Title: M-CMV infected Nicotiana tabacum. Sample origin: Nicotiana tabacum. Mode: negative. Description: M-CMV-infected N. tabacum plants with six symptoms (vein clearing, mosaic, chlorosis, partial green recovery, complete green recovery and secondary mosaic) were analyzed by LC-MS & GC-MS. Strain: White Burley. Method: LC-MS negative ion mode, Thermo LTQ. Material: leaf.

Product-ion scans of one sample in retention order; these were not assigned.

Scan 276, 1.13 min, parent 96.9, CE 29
#M/Z, RelativeIntensity
52.7, 24
96.7, 1000

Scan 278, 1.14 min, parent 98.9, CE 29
#M/Z, RelativeIntensity
54.7, 37
98.6, 1000

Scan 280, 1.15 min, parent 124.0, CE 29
#M/Z, RelativeIntensity
61.6, 1000
79.6, 855
104.8, 49
123.8, 94

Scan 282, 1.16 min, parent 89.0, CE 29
#M/Z, RelativeIntensity
88.0, 166
88.9, 1000

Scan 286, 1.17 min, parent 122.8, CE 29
#M/Z, RelativeIntensity
58.8, 57
59.8, 79
77.9, 60
93.9, 23
95.1, 15
101.9, 23
103.8, 77
104.9, 36
107.9, 33
113.4, 56
120.9, 13
122.9, 1000

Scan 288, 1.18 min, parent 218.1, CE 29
#M/Z, RelativeIntensity
120.8, 1000

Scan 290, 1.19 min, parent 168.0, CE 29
#M/Z, RelativeIntensity
123.8, 1000
147.9, 787

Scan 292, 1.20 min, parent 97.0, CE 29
#M/Z, RelativeIntensity
52.6, 27
96.7, 1000

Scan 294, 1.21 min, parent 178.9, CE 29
#M/Z, RelativeIntensity
88.8, 107
92.9, 62
118.8, 117
134.7, 1000
135.9, 62
142.9, 163
161.0, 250
163.0, 472

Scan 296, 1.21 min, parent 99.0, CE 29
#M/Z, RelativeIntensity
54.8, 40
98.8, 1000

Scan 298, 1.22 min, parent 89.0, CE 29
#M/Z, RelativeIntensity
59.0, 2
74.9, 3
88.8, 1000

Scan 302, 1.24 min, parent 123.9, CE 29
#M/Z, RelativeIntensity
61.6, 1000
79.1, 220
79.8, 531
123.9, 95

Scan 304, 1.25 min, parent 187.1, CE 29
#M/Z, RelativeIntensity
124.9, 1000
126.0, 70
169.0, 78
187.1, 42

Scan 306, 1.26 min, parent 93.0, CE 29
#M/Z, RelativeIntensity
59.0, 1
61.9, 1
73.9, 3
92.8, 1000

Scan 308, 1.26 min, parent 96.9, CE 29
#M/Z, RelativeIntensity
52.7, 27
96.8, 1000

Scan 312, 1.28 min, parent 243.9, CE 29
#M/Z, RelativeIntensity
79.7, 43
95.6, 502
118.0, 641
119.0, 51
161.9, 54
163.8, 615
165.0, 65
181.9, 52
197.8, 116
225.9, 1000
227.0, 107

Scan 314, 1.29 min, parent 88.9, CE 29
#M/Z, RelativeIntensity
87.9, 167
88.7, 1000

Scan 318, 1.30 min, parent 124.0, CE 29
#M/Z, RelativeIntensity
61.8, 1000
79.6, 852
104.8, 40
123.8, 124

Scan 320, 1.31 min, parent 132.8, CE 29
#M/Z, RelativeIntensity
88.8, 24
114.8, 386
132.8, 1000

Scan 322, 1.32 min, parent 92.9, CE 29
#M/Z, RelativeIntensity
73.9, 18
92.8, 1000

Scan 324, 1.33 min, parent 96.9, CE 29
#M/Z, RelativeIntensity
52.7, 22
96.7, 1000

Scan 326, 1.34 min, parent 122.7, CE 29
#M/Z, RelativeIntensity
58.9, 35
77.9, 41
92.9, 27
93.9, 33
101.6, 55
103.0, 16
103.8, 94
104.8, 36
122.8, 1000

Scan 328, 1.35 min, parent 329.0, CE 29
#M/Z, RelativeIntensity
285.0, 1000

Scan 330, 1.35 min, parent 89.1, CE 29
#M/Z, RelativeIntensity
88.1, 181
88.7, 1000

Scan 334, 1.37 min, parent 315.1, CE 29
#M/Z, RelativeIntensity
107.9, 48
108.8, 76
151.1, 64
152.0, 348
152.8, 1000
154.0, 63
163.0, 81
165.0, 131
225.0, 96

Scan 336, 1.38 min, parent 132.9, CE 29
#M/Z, RelativeIntensity
132.9, 1000

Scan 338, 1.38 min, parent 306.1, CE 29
#M/Z, RelativeIntensity
133.0, 1000
133.9, 97
171.9, 84
190.0, 167
207.8, 104
213.1, 46
234.3, 51
243.3, 49
261.4, 253
263.0, 320
274.9, 56
279.0, 86
281.0, 508
287.2, 378
288.0, 318
289.0, 63
306.3, 358

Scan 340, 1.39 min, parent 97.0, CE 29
#M/Z, RelativeIntensity
52.7, 26
96.7, 1000

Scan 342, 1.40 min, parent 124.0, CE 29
#M/Z, RelativeIntensity
61.6, 1000
79.6, 805
105.0, 69
123.8, 159

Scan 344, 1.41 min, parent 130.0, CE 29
#M/Z, RelativeIntensity
84.9, 20
110.9, 7
129.9, 1000

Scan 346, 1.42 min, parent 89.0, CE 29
#M/Z, RelativeIntensity
74.9, 5
75.9, 1
88.7, 1000

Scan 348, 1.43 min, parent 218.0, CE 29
#M/Z, RelativeIntensity
87.8, 1000
146.0, 65

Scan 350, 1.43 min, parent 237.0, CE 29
#M/Z, RelativeIntensity
100.8, 83
112.9, 49
158.9, 42
160.9, 1000

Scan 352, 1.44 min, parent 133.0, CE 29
#M/Z, RelativeIntensity
132.9, 1000

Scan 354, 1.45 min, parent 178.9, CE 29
#M/Z, RelativeIntensity
88.7, 93
118.9, 77
132.9, 170
134.8, 1000
142.8, 118
160.9, 320

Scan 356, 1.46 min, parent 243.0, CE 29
#M/Z, RelativeIntensity
96.8, 75
162.9, 967
170.9, 1000

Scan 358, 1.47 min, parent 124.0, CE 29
#M/Z, RelativeIntensity
61.8, 1000
79.3, 273
79.9, 476
104.8, 69
123.8, 162

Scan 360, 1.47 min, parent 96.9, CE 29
#M/Z, RelativeIntensity
52.7, 23
96.7, 1000

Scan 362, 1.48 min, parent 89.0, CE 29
#M/Z, RelativeIntensity
87.9, 141
88.7, 1000

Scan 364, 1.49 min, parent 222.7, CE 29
#M/Z, RelativeIntensity
127.0, 50
160.8, 84
176.5, 42
178.1, 121
178.7, 1000
179.9, 57
205.1, 58
209.0, 113
223.0, 141
